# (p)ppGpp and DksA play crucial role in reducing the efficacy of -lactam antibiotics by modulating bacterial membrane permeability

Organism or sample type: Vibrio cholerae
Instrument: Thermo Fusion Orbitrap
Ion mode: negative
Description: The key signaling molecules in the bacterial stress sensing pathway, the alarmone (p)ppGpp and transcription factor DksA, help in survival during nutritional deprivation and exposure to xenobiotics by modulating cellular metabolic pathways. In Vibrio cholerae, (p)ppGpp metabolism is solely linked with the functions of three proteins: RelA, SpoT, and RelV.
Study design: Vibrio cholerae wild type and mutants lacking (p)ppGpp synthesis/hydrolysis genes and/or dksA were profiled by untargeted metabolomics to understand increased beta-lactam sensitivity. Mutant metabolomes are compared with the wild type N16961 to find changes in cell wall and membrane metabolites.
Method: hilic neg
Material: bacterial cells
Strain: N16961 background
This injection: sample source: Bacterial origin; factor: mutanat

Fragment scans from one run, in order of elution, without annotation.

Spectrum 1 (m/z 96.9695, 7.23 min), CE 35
strong (>30%): 78.959

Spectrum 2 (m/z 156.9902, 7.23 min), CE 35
strong (>30%): 59.014

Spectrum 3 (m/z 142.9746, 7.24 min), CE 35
strong (>30%): 59.014
medium (5-30%): 60.017 61.018

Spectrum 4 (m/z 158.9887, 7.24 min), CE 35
strong (>30%): 59.014
medium (5-30%): 61.018

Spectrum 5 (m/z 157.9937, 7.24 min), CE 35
strong (>30%): 59.014
medium (5-30%): 60.017

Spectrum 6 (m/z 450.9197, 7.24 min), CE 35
strong (>30%): 59.013 145.966 155.803 156.990 188.939 204.971 246.981 269.862
medium (5-30%): 89.915 102.853 132.122 141.157 148.153 155.011 198.102 238.292 272.980 346.170

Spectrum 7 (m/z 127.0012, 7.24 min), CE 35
strong (>30%): 59.014

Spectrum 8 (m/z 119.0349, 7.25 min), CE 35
strong (>30%): 59.014

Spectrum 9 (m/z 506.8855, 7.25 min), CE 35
strong (>30%): 59.013 141.016 148.075 164.010 200.954 306.097 383.422 388.826 439.914

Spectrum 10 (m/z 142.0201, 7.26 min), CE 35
strong (>30%): 59.014
medium (5-30%): 60.017

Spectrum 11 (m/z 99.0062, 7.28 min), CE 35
strong (>30%): 59.014

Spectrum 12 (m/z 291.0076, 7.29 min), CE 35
strong (>30%): 59.014 127.001 141.017

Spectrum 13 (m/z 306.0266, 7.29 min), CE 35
strong (>30%): 59.014 141.017
medium (5-30%): 60.017 142.020

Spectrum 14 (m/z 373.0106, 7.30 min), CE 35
strong (>30%): 59.014 127.001 141.017
weak (<5%): 209.004

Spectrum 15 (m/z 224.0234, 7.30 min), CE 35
strong (>30%): 59.014 60.017
medium (5-30%): 141.017 142.020

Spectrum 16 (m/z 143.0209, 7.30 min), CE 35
strong (>30%): 59.014 61.018
medium (5-30%): 60.017 99.006

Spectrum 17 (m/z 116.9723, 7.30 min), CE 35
strong (>30%): 59.014
medium (5-30%): 59.051 69.993 70.916 115.057

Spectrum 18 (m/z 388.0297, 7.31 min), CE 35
strong (>30%): 59.014 141.017 142.020
medium (5-30%): 60.017
weak (<5%): 223.020

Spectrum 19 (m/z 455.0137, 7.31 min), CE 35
strong (>30%): 59.014 127.001 141.017
medium (5-30%): 209.004 223.020 291.007

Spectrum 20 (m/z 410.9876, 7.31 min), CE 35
strong (>30%): 59.014 141.017 246.981
medium (5-30%): 328.984
weak (<5%): 164.978

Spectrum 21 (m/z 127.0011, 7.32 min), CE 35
strong (>30%): 59.014

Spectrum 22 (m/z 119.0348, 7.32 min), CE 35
strong (>30%): 59.014

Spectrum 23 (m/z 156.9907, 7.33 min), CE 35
strong (>30%): 59.014

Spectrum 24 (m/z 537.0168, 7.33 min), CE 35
strong (>30%): 59.014 127.001 141.017
medium (5-30%): 209.004 223.020 291.007 305.023

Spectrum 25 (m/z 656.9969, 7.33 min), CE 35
strong (>30%): 141.017 246.981 328.984 410.987
medium (5-30%): 59.014 270.942 352.945
weak (<5%): 164.978 434.948

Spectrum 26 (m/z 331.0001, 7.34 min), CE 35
strong (>30%): 59.014 127.001 141.017
medium (5-30%): 99.006
weak (<5%): 84.990

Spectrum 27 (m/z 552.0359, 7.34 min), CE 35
strong (>30%): 141.017
medium (5-30%): 59.014 142.020 223.020 224.023 246.981 305.023 306.026 328.984

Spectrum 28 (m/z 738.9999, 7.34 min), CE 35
strong (>30%): 141.017 246.981 328.984 410.987
medium (5-30%): 59.014 492.990
weak (<5%): 270.942 352.945 434.947

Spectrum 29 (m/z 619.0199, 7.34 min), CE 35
strong (>30%): 127.001 141.017
medium (5-30%): 59.014 209.004 223.020 291.007 305.023 373.010
weak (<5%): 387.026

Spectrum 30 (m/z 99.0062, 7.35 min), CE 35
strong (>30%): 59.014
